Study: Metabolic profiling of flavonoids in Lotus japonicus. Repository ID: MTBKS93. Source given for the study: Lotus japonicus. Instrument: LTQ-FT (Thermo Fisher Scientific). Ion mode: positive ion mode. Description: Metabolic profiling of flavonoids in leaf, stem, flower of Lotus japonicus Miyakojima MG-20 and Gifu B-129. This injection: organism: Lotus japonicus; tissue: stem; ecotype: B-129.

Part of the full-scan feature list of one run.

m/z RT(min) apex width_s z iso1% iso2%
735.2154 35.65 5.1e4 7 1 35 -
681.2810 35.65 2.5e4 10 1 38 -
487.2173 35.67 1.4e5 8 1 23 -
1123.6873 35.67 1.3e5 137 - - -
429.2139 35.67 1.1e5 9 1 19 -
447.2246 35.67 9.1e4 9 1 23 -
465.2353 35.67 5.8e4 9 1 22 -
285.1709 35.67 2.4e4 7 - - -
261.1319 35.68 3.1e4 13 - - -
683.2964 35.68 2.3e4 12 1 46 -
300.2028 35.68 2.1e4 5 - - -
252.2180 35.70 9.4e4 20 - - -
1125.6937 35.70 3.0e4 114 1 34 -
549.1269 35.71 7.4e4 9 1 27 -
328.2344 35.71 2.9e4 130 - - -
321.1093 35.73 9.3e4 4 - - -
284.2079 35.73 3.9e4 35 - - -
447.1307 35.74 2.9e4 8 - - -
272.1924 35.78 7.7e4 17 - - -
308.1173 35.79 3.1e4 3 - - -
764.2804 35.82 6.2e4 8 1 37 -
495.2096 35.82 4.7e4 9 1 24 -
611.2367 35.82 4.3e4 8 1 26 -
815.2657 35.82 4.0e4 10 1 38 -
475.2197 35.82 2.3e4 18 - - -
308.1174 35.84 7.4e4 3 - - -
832.2922 35.84 2.5e4 11 1 51 -
804.2732 35.84 2.4e4 12 1 33 -
343.0915 35.85 6.3e4 11 1 18 -
338.1361 35.85 6.0e4 11 - - -
725.1600 35.85 2.2e4 8 - - -
533.2042 35.87 9.3e4 9 1 27 -
295.2685 35.87 7.0e4 34 - - -
568.2417 35.87 4.7e4 8 1 29 -
573.1972 35.87 3.0e4 9 1 24 -
371.1505 35.87 2.3e4 9 - - -
254.0669 35.88 6.5e4 6 - - -
929.3868 35.88 2.4e4 8 1 48 -
325.1441 35.91 3.0e4 11 - - -
308.1175 35.93 1.3e5 8 1 14 -
849.2475 35.93 4.2e4 8 1 45 -
330.0996 35.93 3.9e4 10 - - -
271.1854 35.96 2.3e4 12 - - -
252.0876 35.99 9.7e4 4 1 17 -
376.0341 36.01 2.7e4 7 - - -
378.0312 36.01 2.5e4 20 - - -
733.1629 36.02 3.2e4 9 1 29 -
357.1195 36.04 1.3e5 11 1 18 -
479.1208 36.04 3.4e4 8 1 22 -
857.2768 36.05 4.6e4 11 1 38 -
405.1562 36.07 1.1e5 9 1 21 -
272.1924 36.07 7.2e4 20 - - -
250.2104 36.07 5.6e4 16 - - -
994.3259 36.07 3.5e4 8 1 49 -
378.0310 36.07 2.6e4 6 1 35 -
805.1579 36.07 2.4e4 10 - - -
294.2615 36.07 2.1e4 13 - - -
1118.7313 36.07 2.1e4 64 - - -
637.2160 36.11 2.8e4 9 1 37 -
565.1580 36.11 2.4e4 8 - - -
609.2209 36.16 2.7e4 8 1 38 -
252.2179 36.18 9.5e4 20 - - -
327.1081 36.21 7.2e4 7 - - -
378.0311 36.22 2.5e4 11 - - -
344.2295 36.22 2.5e4 86 - - -
492.2462 36.24 1.4e5 10 1 20 -
497.2017 36.24 1.0e5 10 1 20 -
457.2090 36.24 4.6e4 9 1 28 -
284.2079 36.24 3.3e4 6 - - -
271.1858 36.24 2.7e4 6 - - -
294.2611 36.24 2.2e4 7 - - -
250.2104 36.25 5.2e4 7 - - -
681.2806 36.25 2.3e4 13 1 39 -
261.1319 36.27 3.1e4 51 - - -
267.2373 36.30 3.8e4 5 - - -
376.0342 36.30 2.8e4 32 - - -
935.3876 36.30 2.8e4 11 1 62 -
344.1354 36.32 2.2e4 9 - - -
756.2754 36.33 6.3e4 9 1 32 -
589.1947 36.33 3.0e4 10 1 38 -
761.2310 36.33 2.5e4 10 - - -
721.2380 36.35 1.2e5 9 1 34 10
284.2079 36.35 3.2e4 23 - - -
378.0310 36.35 2.4e4 4 1 21 -
643.3208 36.36 2.4e4 12 1 41 -
518.2160 36.36 2.1e4 8 - - -
272.1924 36.41 7.4e4 13 - - -
252.2179 36.42 9.0e4 10 - - -
250.2104 36.42 5.2e4 17 - - -
804.2969 36.42 2.1e4 9 - - -
297.0981 36.44 3.6e4 12 - - -
769.2596 36.44 2.3e4 8 - - -
271.1853 36.44 2.3e4 6 - - -
681.1700 36.44 2.1e4 7 - - -
308.1175 36.49 3.3e4 11 - - -
512.2362 36.50 1.2e5 9 1 23 -
517.1917 36.50 7.6e4 9 1 23 13
477.1989 36.50 4.1e4 15 1 23 -
267.2370 36.53 4.1e4 7 - - -
979.2780 36.53 3.4e4 7 1 69 -
